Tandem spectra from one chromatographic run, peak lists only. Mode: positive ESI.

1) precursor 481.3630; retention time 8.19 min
481.360/100
479.365/23
465.352/8
460.359/8
405.338/6
269.229/6
267.178/10
233.171/21
209.120/11
208.111/6
201.111/7
181.127/8
175.136/6
169.117/8
168.081/7
148.050/8
126.088/6
107.085/8

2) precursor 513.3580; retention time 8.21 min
511.379/99
495.458/68
494.448/54
397.268/44
387.266/43
379.336/60
353.290/41
352.223/38
339.234/44
297.213/100
233.114/57
231.201/42
209.121/55
173.149/48
169.085/40
125.091/42
115.109/68
81.028/38

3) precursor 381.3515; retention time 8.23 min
381.357/100
362.358/11
340.316/12
334.285/10
317.193/10
297.251/10
275.120/13
274.258/11
261.259/15
231.205/11
218.198/11
187.153/12
187.115/14
173.131/21
163.154/15
159.114/11
131.084/10
97.100/33

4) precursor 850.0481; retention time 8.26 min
850.043/30
847.657/8
846.576/8
810.007/6
809.003/8
807.997/100
695.979/6
675.979/15
583.972/6
579.442/5
563.970/9
543.956/6
431.937/9
427.324/6
395.186/5
245.939/6
236.962/5
148.984/6

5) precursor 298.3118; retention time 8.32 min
258.252/42
257.251/100
253.039/11
241.172/50
229.209/46
217.824/17
211.080/68
177.166/40
137.140/25
129.092/52
123.112/39
111.086/44
93.065/50

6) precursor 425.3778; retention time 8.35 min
425.381/100
423.376/36
341.270/21
285.068/24
257.242/24
221.194/20
218.162/28
216.181/28
206.192/33
205.186/23
201.166/23
189.178/23
174.135/27
155.104/21
149.088/23
136.115/20
123.114/27
115.069/22

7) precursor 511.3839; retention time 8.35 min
509.386/10
487.323/10
371.243/10
349.253/9
289.238/15
243.181/9
233.177/20
231.195/34
214.155/16
191.160/9
185.131/13
175.132/26
174.155/9
173.154/100
117.090/45
115.111/64
101.093/13
81.033/8

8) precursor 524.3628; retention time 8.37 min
524.359/100
522.372/12
521.381/11
501.355/8
447.285/7
272.192/10
262.250/8
243.172/7
239.123/8
219.139/8
195.134/7
182.084/7
174.158/18
173.154/23
125.135/10
123.084/8
117.091/17
115.113/18

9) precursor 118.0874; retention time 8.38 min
118.087/100
117.075/11

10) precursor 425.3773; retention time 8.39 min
425.383/100
409.377/27
407.392/23
407.363/26
343.303/55
295.229/23
257.219/37
229.192/24
226.159/26
205.193/51
203.184/28
189.161/29
187.152/42
125.093/31
123.114/30
121.099/25
119.089/25
107.083/33

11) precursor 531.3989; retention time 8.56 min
407.307/7
350.262/7
349.267/12
303.167/6
292.223/12
291.220/35
234.187/8
233.177/66
231.202/8
176.140/16
175.133/77
174.159/7
173.154/64
118.096/12
117.091/100
115.112/67
101.097/12
99.080/8

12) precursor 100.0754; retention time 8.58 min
100.076/100

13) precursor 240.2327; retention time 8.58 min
240.234/100
212.196/4
200.204/6
185.124/3
183.175/5
183.101/4
181.080/3
171.114/3
163.079/3
153.091/4
139.108/5
111.118/4
110.103/5
103.074/5
95.082/3

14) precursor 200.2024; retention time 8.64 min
200.201/100
189.787/3
177.976/11
164.158/9

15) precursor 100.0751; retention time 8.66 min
100.074/100
83.081/24

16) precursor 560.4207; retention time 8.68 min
407.302/5
349.260/10
291.217/26
234.178/6
233.175/42
231.196/9
176.138/6
175.134/80
174.158/10
173.154/78
159.137/4
157.123/5
118.094/11
117.091/100
116.116/6
115.112/57
115.075/11
101.097/6

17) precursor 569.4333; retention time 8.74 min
429.288/8
371.248/8
317.176/8
295.192/19
289.237/7
243.178/14
233.176/31
231.197/28
214.158/27
185.135/9
175.132/26
174.156/11
173.155/100
159.140/7
117.090/33
115.112/74
101.096/12
81.028/8

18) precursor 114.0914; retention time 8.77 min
114.140/4
114.093/100
113.102/11
113.071/31

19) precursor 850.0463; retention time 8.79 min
847.629/5
847.585/6
846.576/4
809.016/16
808.006/100
695.992/6
675.992/6
675.979/5
563.969/9
543.964/6
431.947/8
299.919/4
248.920/11
236.970/4
175.991/6
173.114/5
117.088/5
89.062/4

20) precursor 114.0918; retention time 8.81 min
114.091/100
97.062/14

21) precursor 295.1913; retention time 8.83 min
295.195/100
279.211/14
278.195/20
259.164/33
235.139/19
213.111/15
209.112/15
196.109/15
195.102/24
183.104/71
177.161/15
167.107/17
165.091/32
154.095/12
151.117/35
149.094/20
125.103/13
95.085/17

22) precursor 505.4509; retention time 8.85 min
503.388/14
503.279/25
371.350/23
365.139/11
314.313/22
313.312/100
265.253/12
257.273/15
256.276/20
255.268/91
241.185/12
197.226/47
193.139/19
175.130/33
127.147/12
117.090/69
101.096/16
83.082/13

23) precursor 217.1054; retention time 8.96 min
217.102/100
193.942/5

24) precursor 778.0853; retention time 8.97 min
778.090/60
775.563/5
737.046/6
736.045/37
694.999/8
693.992/100
561.980/11
541.969/6
449.965/9
440.002/4
429.952/8
275.213/4
223.170/4
175.132/10
167.108/5
125.097/6
117.092/5
87.043/4

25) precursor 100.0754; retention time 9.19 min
100.114/22
100.076/100

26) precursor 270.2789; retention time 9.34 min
270.282/100
268.258/14
251.203/8
236.133/16
233.189/20
228.243/15
211.107/17
191.142/24
159.116/13
153.085/21
125.060/18
93.070/22

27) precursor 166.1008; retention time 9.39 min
111.044/100

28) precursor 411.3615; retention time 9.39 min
409.353/49
393.279/65
392.364/20
367.358/45
366.073/57
360.258/42
341.151/65
229.157/71
225.153/64
205.037/47
175.145/23
163.151/98
151.116/100
140.124/56
121.064/31
101.058/95

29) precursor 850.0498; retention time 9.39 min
850.053/35
810.003/4
809.012/18
808.002/100
693.989/3
676.981/3
675.981/7
583.973/5
563.956/4
471.961/5
348.977/3
339.947/5
291.219/4
245.938/4
233.175/6
175.133/8
117.091/7
115.075/4

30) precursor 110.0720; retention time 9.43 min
110.074/100
109.079/15

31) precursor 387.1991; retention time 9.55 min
387.197/100
385.383/4
385.289/10
385.227/4
369.266/12
340.354/17
339.351/12
323.176/11
225.110/13

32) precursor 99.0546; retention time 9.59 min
99.103/87
99.055/100

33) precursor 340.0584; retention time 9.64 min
340.057/100
338.333/22
322.235/11
303.164/32
296.239/15
293.100/15
270.197/6
235.205/12
223.136/12
200.968/6
191.132/19
124.088/19
114.088/21
102.118/6

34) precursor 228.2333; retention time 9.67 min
228.235/100
209.162/11
186.986/7
81.069/12

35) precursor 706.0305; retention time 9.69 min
579.972/8
523.383/5
407.295/11
349.256/11
291.211/26
234.177/9
233.173/45
232.192/8
231.195/23
176.135/6
175.131/58
174.156/10
173.152/100
117.091/83
116.115/6
115.111/60
115.075/11
101.096/9

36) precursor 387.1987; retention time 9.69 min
387.203/100
385.259/47
385.208/15
356.811/27
341.209/20
339.347/19
336.278/13
309.209/7
301.183/17
249.152/20
223.061/17
154.114/6
132.027/7
127.115/13
111.118/26

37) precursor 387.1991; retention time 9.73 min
387.198/100
385.256/33
385.218/14
372.347/7
367.299/10
339.362/5
330.077/5
313.190/14
213.109/10
209.110/15
199.149/14
179.109/21
95.083/23

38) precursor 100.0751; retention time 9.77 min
100.076/100

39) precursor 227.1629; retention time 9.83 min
211.139/74
184.885/67
173.134/72
162.010/76
144.962/59
138.090/44
100.115/100
95.083/50

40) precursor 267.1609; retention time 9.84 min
251.200/61
251.183/41
249.150/58
243.916/50
220.900/100
215.183/38
209.160/19
202.901/41
101.100/10

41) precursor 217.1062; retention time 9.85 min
217.105/100
199.134/13
191.094/18
86.060/20

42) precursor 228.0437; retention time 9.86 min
228.044/100
210.002/8
209.153/45
193.155/25
188.078/23
185.055/7
181.118/37
133.100/26
128.110/32

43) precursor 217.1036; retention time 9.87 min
217.104/100
198.114/12
176.056/9

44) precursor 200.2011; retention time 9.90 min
200.203/100
177.962/16
174.096/15
157.040/15

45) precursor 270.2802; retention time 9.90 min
270.282/100
244.092/11
227.948/22
183.948/16
109.098/21
109.070/32

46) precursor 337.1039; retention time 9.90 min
337.101/100
335.199/12
321.311/15
319.185/12
318.209/9
296.289/18
296.153/8
275.100/10
261.262/9

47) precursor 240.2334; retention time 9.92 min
240.233/100
223.117/2

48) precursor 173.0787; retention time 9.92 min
173.080/100
101.068/15

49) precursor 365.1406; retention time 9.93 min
363.131/32
334.974/19
309.086/80
299.203/20
295.040/20
284.073/14
270.799/14
268.067/100
258.015/15
252.880/22
239.008/13
227.956/13
226.959/84
219.068/14
179.004/20
161.013/16
158.959/52
133.074/15

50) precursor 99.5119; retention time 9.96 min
97.935/100
94.944/68
90.950/54

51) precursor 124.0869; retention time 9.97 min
124.088/100
116.972/15
116.841/1
116.147/1
115.966/15
113.960/5
84.947/5

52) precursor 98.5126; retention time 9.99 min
97.010/16
96.005/13
90.011/10
89.968/10
88.003/10
87.004/100
82.996/14

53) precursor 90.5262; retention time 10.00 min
88.606/5
87.506/43
87.005/100

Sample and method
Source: Homo sapiens
MS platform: maXis
Preparation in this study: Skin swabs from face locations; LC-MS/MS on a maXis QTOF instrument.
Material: facial skin swab
Treatment: Colgate facial cleanser
Time: day 14, 24 hours after use
Dataset: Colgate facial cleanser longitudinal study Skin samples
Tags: Facial cleanser, skin, temporal
Repository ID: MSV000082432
